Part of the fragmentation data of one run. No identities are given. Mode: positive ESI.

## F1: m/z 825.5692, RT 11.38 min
Intense (40-100%): m/z 825.5696
Faint (0-10%): m/z 389.3394 177.1172 149.0984 133.0865

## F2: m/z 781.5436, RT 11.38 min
Intense (40-100%): m/z 781.5415
Faint (0-10%): m/z 779.4907 778.4777 184.0751 149.0960

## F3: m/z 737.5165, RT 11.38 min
Intense (40-100%): m/z 737.5161
Faint (0-10%): m/z 735.9958 735.4908

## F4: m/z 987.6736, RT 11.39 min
Intense (40-100%): m/z 987.6746
Faint (0-10%): m/z 203.1426 175.1006

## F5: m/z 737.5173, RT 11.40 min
Intense (40-100%): m/z 737.5167
Faint (0-10%): m/z 736.0076 735.5026

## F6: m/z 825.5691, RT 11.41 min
Intense (40-100%): m/z 825.5682

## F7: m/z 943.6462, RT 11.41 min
Intense (40-100%): m/z 943.6476
Faint (0-10%): m/z 941.6279 940.6495 939.6337 204.1460 175.1009

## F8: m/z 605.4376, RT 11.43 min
Intense (40-100%): m/z 605.4373
Moderate (10-40%): m/z 309.2786 283.2627 281.2489 255.2318
Faint (0-10%): m/z 311.2944 310.2818 284.2653 282.2499 256.2388 253.2179

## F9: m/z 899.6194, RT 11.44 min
Intense (40-100%): m/z 899.6221
Faint (0-10%): m/z 220.1721 219.1756 203.1448 133.0861

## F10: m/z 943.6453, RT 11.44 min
Intense (40-100%): m/z 943.6450
Faint (0-10%): m/z 941.6068 940.6057 939.6079

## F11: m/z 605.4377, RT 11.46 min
Intense (40-100%): m/z 605.4382
Moderate (10-40%): m/z 309.2790 283.2638 255.2320
Faint (0-10%): m/z 311.2927 310.2850 284.2630 281.2476 256.2333 253.2152

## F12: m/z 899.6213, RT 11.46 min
Intense (40-100%): m/z 899.6207
Faint (0-10%): m/z 896.6131 895.6237

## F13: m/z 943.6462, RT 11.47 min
Intense (40-100%): m/z 943.6478
Faint (0-10%): m/z 940.6063

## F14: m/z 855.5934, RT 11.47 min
Intense (40-100%): m/z 855.5949
Faint (0-10%): m/z 853.5724

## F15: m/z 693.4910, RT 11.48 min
Intense (40-100%): m/z 693.4913
Faint (0-10%): m/z 691.5793 155.0684 133.0871

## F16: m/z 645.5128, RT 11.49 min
Intense (40-100%): m/z 389.3409 149.0961 147.0800 135.0811 133.0860 121.0651
Moderate (10-40%): m/z 628.4800 627.4834 433.3664 390.3406 345.3116 209.1181 193.1216 177.1143 165.0910 163.1118 136.0846
Faint (0-10%): m/z 645.5112

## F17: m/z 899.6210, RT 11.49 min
Intense (40-100%): m/z 899.6219
Faint (0-10%): m/z 897.6053 203.1424

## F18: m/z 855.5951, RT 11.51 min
Intense (40-100%): m/z 855.5942
Faint (0-10%): m/z 853.5859 852.5909 851.5755

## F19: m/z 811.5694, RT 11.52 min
Intense (40-100%): m/z 811.5673
Faint (0-10%): m/z 809.5475

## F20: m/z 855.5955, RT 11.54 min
Intense (40-100%): m/z 855.5942
Faint (0-10%): m/z 853.5739 852.5842 851.5954

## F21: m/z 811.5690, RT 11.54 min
Intense (40-100%): m/z 811.5695

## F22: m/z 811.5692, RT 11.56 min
Intense (40-100%): m/z 811.5715
Faint (0-10%): m/z 809.5268 808.5602

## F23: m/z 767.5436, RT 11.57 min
Intense (40-100%): m/z 767.5424
Faint (0-10%): m/z 765.5324

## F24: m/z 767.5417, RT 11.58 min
Intense (40-100%): m/z 767.5428
Faint (0-10%): m/z 765.5364 765.0157 133.0854

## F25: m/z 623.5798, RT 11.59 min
Intense (40-100%): m/z 309.2790 295.2634 283.2639 269.2480
Moderate (10-40%): m/z 623.5789 310.2826 297.2799 296.2680 284.2667 281.2472 270.2510
Faint (0-10%): m/z 621.5468 311.2939 298.2820 282.2491 271.2548 267.2260 255.2315

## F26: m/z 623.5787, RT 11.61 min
Intense (40-100%): m/z 623.5754 309.2791 295.2639 283.2632 269.2476
Moderate (10-40%): m/z 310.2831 297.2783 296.2680 284.2658 281.2469 270.2513
Faint (0-10%): m/z 622.0246 621.5437 311.2917 298.2862 282.2501 267.2311 255.2302

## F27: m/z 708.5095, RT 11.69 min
Intense (40-100%): m/z 708.5110
Faint (0-10%): m/z 706.9618

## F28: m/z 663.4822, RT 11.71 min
Intense (40-100%): m/z 663.4816
Faint (0-10%): m/z 661.4774 660.5105 311.2968 309.2794 307.2600 283.2668

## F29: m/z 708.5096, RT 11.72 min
Intense (40-100%): m/z 708.5099
Moderate (10-40%): m/z 706.4625

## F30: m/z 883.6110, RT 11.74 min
Intense (40-100%): m/z 883.6122
Faint (0-10%): m/z 227.2013

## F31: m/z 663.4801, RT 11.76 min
Intense (40-100%): m/z 663.4792
Faint (0-10%): m/z 311.2940 309.2790 283.2617

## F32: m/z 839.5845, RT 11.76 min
Intense (40-100%): m/z 839.5842
Faint (0-10%): m/z 835.6270 390.3387 147.0995

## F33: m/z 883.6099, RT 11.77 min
Intense (40-100%): m/z 883.6106

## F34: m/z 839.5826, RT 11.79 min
Intense (40-100%): m/z 839.5832
Faint (0-10%): m/z 837.5560 836.6443 835.6366 227.2005 135.0808

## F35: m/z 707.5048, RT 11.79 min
Intense (40-100%): m/z 707.5056
Faint (0-10%): m/z 199.1679

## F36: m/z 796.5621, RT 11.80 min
Intense (40-100%): m/z 796.5595 795.5572

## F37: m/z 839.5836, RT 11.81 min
Intense (40-100%): m/z 839.5839
Faint (0-10%): m/z 837.5967 835.6276 389.3421 227.1997 149.0951 135.0792 103.0755

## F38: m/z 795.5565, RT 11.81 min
Intense (40-100%): m/z 795.5579
Faint (0-10%): m/z 793.5248 792.6038 791.6083 135.0800 103.0767

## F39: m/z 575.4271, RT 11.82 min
Intense (40-100%): m/z 575.4271
Faint (0-10%): m/z 391.2102 351.1790

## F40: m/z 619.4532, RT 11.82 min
Intense (40-100%): m/z 619.4515
Faint (0-10%): m/z 311.2962 283.2650

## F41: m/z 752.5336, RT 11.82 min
Intense (40-100%): m/z 752.5356
Faint (0-10%): m/z 750.0129 749.5128 749.0182 748.5122 171.1363

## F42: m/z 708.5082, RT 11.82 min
Intense (40-100%): m/z 708.5065
Faint (0-10%): m/z 171.1362

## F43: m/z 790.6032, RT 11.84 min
Intense (40-100%): m/z 790.6038 389.3398 149.0968 147.1016 135.0805
Moderate (10-40%): m/z 390.3442 371.3288 345.3150 193.1219 165.0915 163.1120 150.1014 147.0820 133.0872 121.0657 103.0764
Faint (0-10%): m/z 343.2960 209.1179

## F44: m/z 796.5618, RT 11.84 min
Intense (40-100%): m/z 796.5618
Faint (0-10%): m/z 794.5507 793.5419 228.2097 227.2008

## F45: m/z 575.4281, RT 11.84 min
Intense (40-100%): m/z 575.4267
Faint (0-10%): m/z 572.4515 351.1790

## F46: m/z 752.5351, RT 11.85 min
Intense (40-100%): m/z 752.5359
Faint (0-10%): m/z 750.4965 750.0242 749.5149 749.0079

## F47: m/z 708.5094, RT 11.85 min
Intense (40-100%): m/z 708.5103
Faint (0-10%): m/z 171.1381

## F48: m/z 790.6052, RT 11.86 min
Intense (40-100%): m/z 790.6029 389.3419 149.0960 147.1018 135.0813 103.0756
Moderate (10-40%): m/z 390.3442 345.3197 193.1217 165.0916 163.1134 147.0817 133.0854 121.0652
Faint (0-10%): m/z 773.5784 433.3733 371.3311 150.1004

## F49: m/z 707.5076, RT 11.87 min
Intense (40-100%): m/z 707.5070
Faint (0-10%): m/z 705.4970 704.5609 389.3466 171.1376 165.0945 136.0824 103.0734

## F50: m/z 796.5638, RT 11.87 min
Intense (40-100%): m/z 796.5626
Faint (0-10%): m/z 795.0491 794.0432 793.5437 792.6084 228.2047 227.2001

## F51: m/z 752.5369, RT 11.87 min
Intense (40-100%): m/z 752.5367
Faint (0-10%): m/z 749.5848

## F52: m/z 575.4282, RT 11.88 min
Intense (40-100%): m/z 575.4283
Faint (0-10%): m/z 351.1748 283.2591

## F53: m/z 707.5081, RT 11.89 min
Intense (40-100%): m/z 707.5082
Faint (0-10%): m/z 704.5557 391.3507 214.1160 135.0812

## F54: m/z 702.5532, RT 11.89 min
Intense (40-100%): m/z 702.5530 389.3412 163.1121 149.0966 147.1017 135.0811 121.0657 103.0758
Moderate (10-40%): m/z 685.5204 433.3703 390.3458 345.3166 209.1154 177.1263 167.1086 165.0923 147.0818 133.0881

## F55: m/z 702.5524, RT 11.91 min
Intense (40-100%): m/z 702.5513 389.3410 149.0965 147.1022 135.0811 121.0653 103.0758
Moderate (10-40%): m/z 433.3682 390.3444 371.3317 345.3152 209.1175 193.1226 165.0908 163.1128 150.0988 147.0820 133.0863

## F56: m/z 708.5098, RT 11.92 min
Intense (40-100%): m/z 708.5104 707.5074

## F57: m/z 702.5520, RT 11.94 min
Intense (40-100%): m/z 702.5500 389.3414 149.0968 147.1013 147.0811 135.0810 121.0648 103.0760
Moderate (10-40%): m/z 433.3686 390.3453 345.3158 193.1222 191.1280 165.0909 163.1115 133.0865
Faint (0-10%): m/z 191.1058 119.0490

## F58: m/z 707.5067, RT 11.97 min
Intense (40-100%): m/z 707.5056
Faint (0-10%): m/z 704.5498 390.3430 227.2006 150.0995 136.0847 135.0805

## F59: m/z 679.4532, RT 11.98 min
Intense (40-100%): m/z 679.4525
Faint (0-10%): m/z 677.4961

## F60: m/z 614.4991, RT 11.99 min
Intense (40-100%): m/z 389.3404 284.2662 283.2631 165.0906 163.1119 147.1008 135.0810 121.0658 103.0754
Moderate (10-40%): m/z 614.4957 611.5790 390.3461 345.3152 256.2362 255.2313 149.0963 147.0826 107.0487

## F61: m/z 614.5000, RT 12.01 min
Intense (40-100%): m/z 614.4987 389.3414 165.0916 149.0965 147.1017 147.0818 135.0811 121.0654 103.0755
Moderate (10-40%): m/z 611.5794 390.3441 345.3149 284.2666 283.2634 209.1182 163.1126 150.0997 133.0851

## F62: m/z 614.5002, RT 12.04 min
Intense (40-100%): m/z 614.4995 389.3414 284.2671 283.2626 149.0972 147.0810 135.0810 121.0657 103.0761
Moderate (10-40%): m/z 611.5798 390.3427 345.3160 255.2330 209.1189 193.1223 165.0914 163.1115 147.1017

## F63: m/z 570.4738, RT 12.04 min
Intense (40-100%): m/z 389.3442 165.0929 163.1123 149.0962 147.1006 135.0813 121.0659 103.0755
Moderate (10-40%): m/z 390.3461 345.3159 209.1181 193.1223 147.0813 136.0846 122.0663 107.0502
Faint (0-10%): m/z 570.4751 433.3676

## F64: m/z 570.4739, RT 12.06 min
Intense (40-100%): m/z 389.3406 165.0910 149.0966 147.0810 135.0814 121.0658 103.0760
Moderate (10-40%): m/z 570.4746 390.3460 345.3134 209.1193 193.1239 163.1114 161.0968 150.1004 147.1013 136.0851
Faint (0-10%): m/z 107.0491

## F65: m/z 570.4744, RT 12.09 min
Intense (40-100%): m/z 389.3428 149.0963 147.0809 135.0812 121.0650 103.0762
Moderate (10-40%): m/z 570.4711 390.3449 345.3133 209.1171 165.0912 163.1121 147.1025 119.0493
Faint (0-10%): m/z 343.2986 329.1951 193.1236 107.0495

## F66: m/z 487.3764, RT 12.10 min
Intense (40-100%): m/z 487.3761
Faint (0-10%): m/z 263.1257

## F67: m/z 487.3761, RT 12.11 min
Intense (40-100%): m/z 487.3756
Faint (0-10%): m/z 263.1260

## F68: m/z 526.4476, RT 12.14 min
Intense (40-100%): m/z 165.0918 149.0963 147.0801 135.0809 121.0658 103.0756
Moderate (10-40%): m/z 390.3463 389.3431 285.1707 209.1174 193.1221 163.1131 122.0682
Faint (0-10%): m/z 345.3129 166.0961 150.0990 136.0851 119.0495

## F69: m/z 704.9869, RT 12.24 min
Intense (40-100%): m/z 283.2638
Moderate (10-40%): m/z 407.2016 284.2691
Faint (0-10%): m/z 704.9827 451.2318 363.1747 309.2792 233.1877

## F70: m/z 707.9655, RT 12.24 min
Intense (40-100%): m/z 707.9658 283.2654
Moderate (10-40%): m/z 284.2693
Faint (0-10%): m/z 705.4766 407.2004 277.2119 147.0804

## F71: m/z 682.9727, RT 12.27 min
Intense (40-100%): m/z 283.2633
Moderate (10-40%): m/z 284.2653
Faint (0-10%): m/z 451.2282 421.2385 407.2067 327.2936 285.2693 277.2145 233.1901 177.1135 165.0903 147.0790 121.0658

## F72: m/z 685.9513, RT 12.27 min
Intense (40-100%): m/z 685.9501 283.2634
Moderate (10-40%): m/z 284.2666
Faint (0-10%): m/z 451.2347 407.2040 377.2091 233.1950

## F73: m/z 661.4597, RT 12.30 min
Intense (40-100%): m/z 283.2638
Moderate (10-40%): m/z 311.2953 309.2782 307.2652 284.2661
Faint (0-10%): m/z 661.4635 659.4888 495.2632 407.2073 377.2132 312.2961 310.2852 285.2701 277.2172 233.1918

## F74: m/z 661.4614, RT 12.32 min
Intense (40-100%): m/z 283.2635
Moderate (10-40%): m/z 311.2962 309.2795 284.2667
Faint (0-10%): m/z 659.4804 495.2692 451.2309 407.2016 333.1931 312.3055 278.2182 277.2188 239.2377 234.1964 233.1917 165.0902 149.0931 147.0774

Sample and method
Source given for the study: Homo sapiens
MS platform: maXis
Sample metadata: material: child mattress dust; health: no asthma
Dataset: Mattress Dust
